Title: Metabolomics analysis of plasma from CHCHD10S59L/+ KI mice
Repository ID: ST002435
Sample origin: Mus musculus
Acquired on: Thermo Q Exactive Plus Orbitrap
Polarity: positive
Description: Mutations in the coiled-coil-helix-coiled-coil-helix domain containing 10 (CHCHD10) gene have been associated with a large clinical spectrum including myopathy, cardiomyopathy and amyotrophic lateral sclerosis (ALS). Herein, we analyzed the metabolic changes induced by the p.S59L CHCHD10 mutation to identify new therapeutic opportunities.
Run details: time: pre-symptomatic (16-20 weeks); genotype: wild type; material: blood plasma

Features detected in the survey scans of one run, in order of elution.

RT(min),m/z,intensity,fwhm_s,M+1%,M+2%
15.52,74.097,5.6e5,10,-,-
15.53,122.097,2.0e6,13,-,-
15.55,72.082,8.2e5,2,-,-
15.55,134.082,2.0e6,24,-,-
15.56,71.953,6.2e5,3,-,-
15.56,70.066,4.7e5,5,-,-
15.56,88.076,1.2e6,12,-,-
15.58,106.087,1.3e6,7,-,-
15.58,88.040,7.9e5,8,-,-
15.58,130.050,4.7e5,4,-,-
15.59,60.045,4.8e5,2,-,-
15.60,84.082,1.0e6,8,-,-
15.60,98.097,7.7e5,6,-,-
15.62,98.097,8.3e5,4,-,-
15.62,144.102,9.6e5,10,-,-
15.64,84.082,1.4e6,4,-,-
15.64,106.087,1.3e6,3,-,-
15.64,61.041,6.3e5,5,-,-
15.64,104.108,9.4e5,4,-,-
15.64,88.040,7.3e5,2,-,-
15.66,349.019,8.6e5,3,-,-
15.66,292.967,8.1e5,14,-,-
15.66,162.113,4.9e5,3,-,-
15.66,130.050,5.7e5,22,-,-
15.67,83.061,1.2e6,2,-,-
15.68,225.124,7.0e5,7,-,-
15.68,88.040,7.3e5,2,-,-
15.68,114.092,5.9e5,111,-,-
15.69,60.045,5.4e5,3,-,-
15.69,74.097,4.6e5,2,-,-
15.71,86.061,9.5e5,20,-,-
15.71,71.953,8.4e5,8,-,-
15.71,88.040,7.6e5,2,-,-
15.72,102.055,3.2e6,2,-,-
15.72,112.076,5.8e5,23,-,-
15.74,88.040,8.9e5,3,-,-
15.75,256.095,2.6e6,10,11,-
15.75,72.082,1.1e6,7,-,-
15.75,190.091,1.1e6,48,-,-
15.75,162.008,5.2e5,14,-,-
15.76,102.055,3.5e6,4,-,-
15.76,116.071,3.4e6,7,-,-
15.76,293.231,9.4e5,8,-,-
15.77,122.097,1.8e6,3,-,-
15.77,316.084,1.6e6,52,-,-
15.77,335.039,1.5e6,22,-,-
15.77,302.726,1.2e6,5,-,-
15.77,604.445,9.3e5,4,-,-
15.77,148.116,8.0e5,6,-,-
15.77,88.076,1.1e6,6,-,-
15.77,162.113,4.8e5,2,-,-
15.78,72.082,1.1e6,6,-,-
15.78,404.176,8.0e5,6,32,-
15.79,122.097,1.7e6,1,-,-
15.79,307.084,1.6e6,5,-,-
15.79,86.061,1.1e6,8,-,-
15.79,175.032,1.0e6,12,-,-
15.79,296.106,1.0e6,26,-,-
15.80,247.093,2.7e6,32,-,-
15.80,350.019,1.3e6,10,-,-
15.81,349.057,2.4e6,21,14,-
15.81,613.162,1.4e6,5,28,-
15.81,662.088,1.1e6,15,34,-
15.81,515.039,6.8e5,10,36,-
15.81,433.009,2.6e6,18,15,-
15.81,414.999,2.0e6,19,16,-
15.81,371.076,8.1e5,27,-,-
15.81,88.040,7.5e5,2,-,-
15.81,60.045,7.0e5,7,-,-
15.81,456.025,6.8e5,6,-,-
15.81,102.055,3.2e6,5,-,-
15.81,112.979,3.2e6,28,-,-
15.81,273.956,1.4e6,18,-,-
15.81,296.972,1.1e6,15,-,-
15.82,122.097,2.1e6,10,-,-
15.82,372.073,2.3e6,18,-,-
15.82,496.065,1.5e6,17,60,-
15.82,83.061,1.4e6,9,-,-
15.82,122.548,7.5e5,4,-,-
15.82,326.057,6.8e5,5,-,-
15.82,102.971,5.5e5,23,-,-
15.83,255.945,2.1e6,17,-,-
15.83,88.076,1.0e6,6,-,-
15.83,111.040,7.2e5,4,-,-
15.83,74.061,8.5e5,30,-,-
15.84,214.918,2.5e6,18,-,-
15.84,114.055,1.3e6,32,9,-
15.84,333.051,1.3e6,20,-,-
15.84,99.532,5.3e5,14,-,-
15.84,232.929,1.8e6,20,-,-
15.84,171.006,9.5e5,22,-,-
15.84,287.056,9.5e5,21,-,-
15.84,129.980,8.8e5,20,-,-
15.85,126.990,1.2e6,24,-,-
15.85,148.117,8.3e5,7,-,-
15.85,88.040,7.3e5,4,-,-
15.85,90.527,5.7e5,4,-,-
15.85,133.069,4.8e5,14,-,-
15.85,83.061,1.2e6,2,-,-
15.85,359.025,8.9e5,8,-,-
